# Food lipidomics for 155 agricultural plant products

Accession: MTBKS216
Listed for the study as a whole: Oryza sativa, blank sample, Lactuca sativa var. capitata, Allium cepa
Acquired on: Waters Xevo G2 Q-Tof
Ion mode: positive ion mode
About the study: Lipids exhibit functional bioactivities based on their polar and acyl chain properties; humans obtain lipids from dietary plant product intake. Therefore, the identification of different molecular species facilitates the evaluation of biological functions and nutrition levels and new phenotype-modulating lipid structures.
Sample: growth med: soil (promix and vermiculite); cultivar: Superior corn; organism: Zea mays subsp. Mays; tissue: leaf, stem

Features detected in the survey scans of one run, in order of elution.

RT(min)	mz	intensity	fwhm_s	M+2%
10.46	139.049	1.2e3	4	-
10.46	836.761	1.1e3	4	-
10.46	714.494	1.0e3	2	-
10.46	193.141	9.4e2	2	-
10.46	925.831	7.0e2	1	-
10.46	441.294	6.6e2	3	-
10.46	864.791	4.7e2	2	-
10.47	114.089	1.6e3	1	-
10.47	810.749	1.4e3	3	-
10.47	151.095	6.7e2	3	-
10.47	864.817	6.5e2	2	-
10.47	130.051	6.5e2	2	-
10.47	922.859	5.6e2	5	-
10.47	862.796	4.7e2	2	-
10.47	820.722	9.5e2	2	-
10.47	851.783	8.4e2	4	-
10.47	716.509	6.4e2	2	-
10.47	834.743	6.3e2	1	-
10.47	852.761	5.0e2	2	-
10.48	428.382	1.1e3	6	-
10.48	267.140	1.0e3	3	-
10.48	1075.962	9.3e2	5	-
10.48	766.673	8.1e2	2	-
10.48	413.266	5.4e2	1	-
10.48	796.746	2.0e3	3	-
10.48	794.718	1.3e3	5	-
10.48	199.169	8.6e2	2	-
10.48	444.404	8.3e2	3	-
10.48	1124.797	6.7e2	1	50
10.48	207.164	6.1e2	3	-
10.48	1059.988	2.0e3	3	21
10.48	449.337	9.5e2	7	-
10.48	156.140	8.5e2	1	-
10.48	195.122	5.5e2	7	-
10.48	866.816	5.0e2	3	-
10.49	251.186	1.8e3	5	-
10.49	420.315	1.4e3	2	-
10.49	688.495	7.6e2	4	-
10.49	102.091	6.4e2	3	-
10.49	392.281	1.8e3	3	-
10.49	810.736	8.4e2	3	-
10.49	877.793	5.9e2	2	-
10.49	207.160	5.5e2	2	-
10.49	1149.872	5.3e2	2	-
10.49	865.797	5.2e2	4	-
10.50	796.730	1.9e3	5	-
10.50	714.507	1.5e3	10	-
10.50	958.892	1.1e3	2	-
10.50	878.782	9.9e2	1	-
10.50	713.488	6.1e2	2	-
10.50	1147.888	4.9e2	4	-
10.50	908.858	2.2e3	5	-
10.50	193.145	1.1e3	7	-
10.50	477.371	8.7e2	3	-
10.50	413.272	7.7e2	2	-
10.50	768.690	5.7e2	6	-
10.51	399.342	1.4e3	2	-
10.51	808.727	1.0e3	2	-
10.51	821.729	7.4e2	2	-
10.51	241.704	7.3e2	2	-
10.51	712.492	7.0e2	7	-
10.51	849.757	6.6e2	3	-
10.51	171.132	5.6e2	3	-
10.51	244.197	5.6e2	1	-
10.51	947.882	8.8e2	2	-
10.51	151.098	8.3e2	1	-
10.51	179.072	6.2e2	3	-
10.51	846.801	5.2e2	2	-
10.52	690.496	1.2e3	2	-
10.52	850.767	9.6e2	2	-
10.52	811.760	6.6e2	2	-
10.52	719.464	6.4e2	2	-
10.52	850.781	1.7e3	3	-
10.52	808.743	1.7e3	3	-
10.52	714.495	9.7e2	3	-
10.52	849.772	6.3e2	2	-
10.52	818.721	6.0e2	2	-
10.52	851.759	5.6e2	2	-
10.52	921.890	5.1e2	3	-
10.52	227.207	5.0e2	2	-
10.52	782.699	4.6e2	4	-
10.52	519.292	1.5e3	3	-
10.52	794.753	9.7e2	3	-
10.52	199.167	7.8e2	2	-
10.52	795.713	6.4e2	6	-
10.53	865.790	1.1e3	2	-
10.53	267.145	1.0e3	5	-
10.53	852.796	9.3e2	2	-
10.53	536.441	5.8e2	5	-
10.53	371.322	1.4e3	2	-
10.53	946.884	1.1e3	8	-
10.53	825.763	7.7e2	3	-
10.53	947.903	6.1e2	1	-
10.54	822.754	1.9e3	5	-
10.54	836.770	1.2e3	11	-
10.54	792.697	9.2e2	3	-
10.54	1036.902	5.5e2	2	-
10.54	852.838	5.2e2	3	-
10.54	1059.003	1.1e3	2	-
10.54	797.753	8.0e2	4	-
10.54	139.050	8.0e2	8	-
10.54	878.808	7.4e2	2	-
10.54	795.783	6.4e2	3	-
10.54	207.153	4.8e2	1	-
10.54	309.224	4.7e2	2	-
10.55	517.292	1.6e3	10	-
10.55	921.857	1.1e3	3	-
10.55	688.485	8.9e2	3	-
10.55	935.874	8.4e2	2	-
10.55	719.455	6.5e2	2	-
10.55	880.822	5.2e2	4	-
10.55	820.742	9.3e2	3	-
10.55	920.858	8.3e2	3	-
10.55	910.867	7.1e2	5	-
10.55	865.811	7.0e2	2	-
10.55	936.901	4.8e2	4	-
10.56	1050.896	9.2e2	3	-
10.56	413.258	7.8e2	4	-
10.56	151.094	6.7e2	2	-
10.56	311.158	6.6e2	3	-
10.56	838.789	9.0e2	7	-
10.57	909.861	2.0e3	11	-
10.57	808.735	9.6e2	3	-
10.57	878.803	8.7e2	2	-
10.57	823.759	7.9e2	2	-
10.57	792.716	7.8e2	2	-
10.57	973.910	5.0e2	2	-
10.57	794.714	1.1e3	4	-
10.57	449.337	9.7e2	7	-
10.57	871.549	6.7e2	2	-
10.57	865.785	6.2e2	1	-
10.58	951.827	1.3e3	3	-
10.58	836.747	1.0e3	3	-
10.58	797.733	8.9e2	2	-
10.58	876.798	5.8e2	4	-
10.58	207.159	6.4e2	2	-
10.59	810.746	1.3e3	5	-
10.59	171.149	1.3e3	15	-
10.59	399.339	1.1e3	2	-
10.59	151.097	8.5e2	2	-
10.59	806.694	5.3e2	2	-
10.59	293.176	4.7e2	2	-
10.59	690.506	2.0e3	4	-
10.59	809.729	9.2e2	10	-
10.59	864.801	8.3e2	4	-
10.59	898.841	7.7e2	1	-
10.59	849.767	7.6e2	2	-
10.59	880.829	7.0e2	1	-
10.59	835.745	5.3e2	2	-
10.60	822.755	1.6e3	1	-
10.60	766.690	1.1e3	3	-
10.60	851.786	8.1e2	2	-
10.60	167.036	6.4e2	2	-
10.60	712.474	5.8e2	3	-
10.60	768.721	5.8e2	2	-
10.60	485.426	4.8e2	3	-
10.60	797.780	4.7e2	2	-
10.60	1090.908	4.7e2	2	-
10.60	852.806	7.4e2	5	-
10.60	811.746	7.0e2	6	-
10.60	821.729	6.9e2	3	-
10.60	520.301	6.4e2	2	-
10.60	712.502	6.2e2	2	-
10.60	356.282	6.2e2	1	-
10.60	976.892	5.8e2	3	-
10.60	226.183	5.6e2	2	-
10.60	839.762	4.9e2	2	-
10.60	1090.936	4.9e2	3	-
10.61	338.341	9.7e2	4	-
10.61	871.583	9.3e2	3	-
10.61	193.150	6.8e2	3	-
10.61	866.813	1.0e3	2	-
10.61	111.092	5.8e2	9	-
10.61	793.705	5.5e2	2	-
10.61	420.304	5.1e2	2	-
10.61	960.885	4.9e2	2	-
10.61	862.791	4.9e2	2	-
10.61	229.201	4.6e2	2	-
10.61	950.830	1.9e3	4	-
10.61	119.087	1.2e3	1	-
10.61	714.505	1.1e3	6	-
10.61	952.832	1.1e3	3	-
10.61	825.770	8.5e2	2	-
10.61	863.773	5.7e2	4	-
10.61	910.875	5.5e2	5	-
10.61	195.125	4.9e2	3	-
10.62	796.733	1.4e3	3	-
10.62	519.297	1.3e3	8	-
10.62	834.753	8.0e2	3	-
10.62	716.526	7.9e2	6	-
10.62	780.699	7.7e2	3	-
10.62	898.815	4.9e2	2	-
10.63	951.836	1.2e3	2	-
10.63	782.717	9.9e2	6	-
10.63	820.726	7.7e2	3	-
10.63	991.840	5.2e2	2	-
10.64	794.757	1.4e3	2	-
10.64	837.759	1.0e3	2	-
10.64	1010.900	9.6e2	3	-
10.64	393.291	8.9e2	1	-
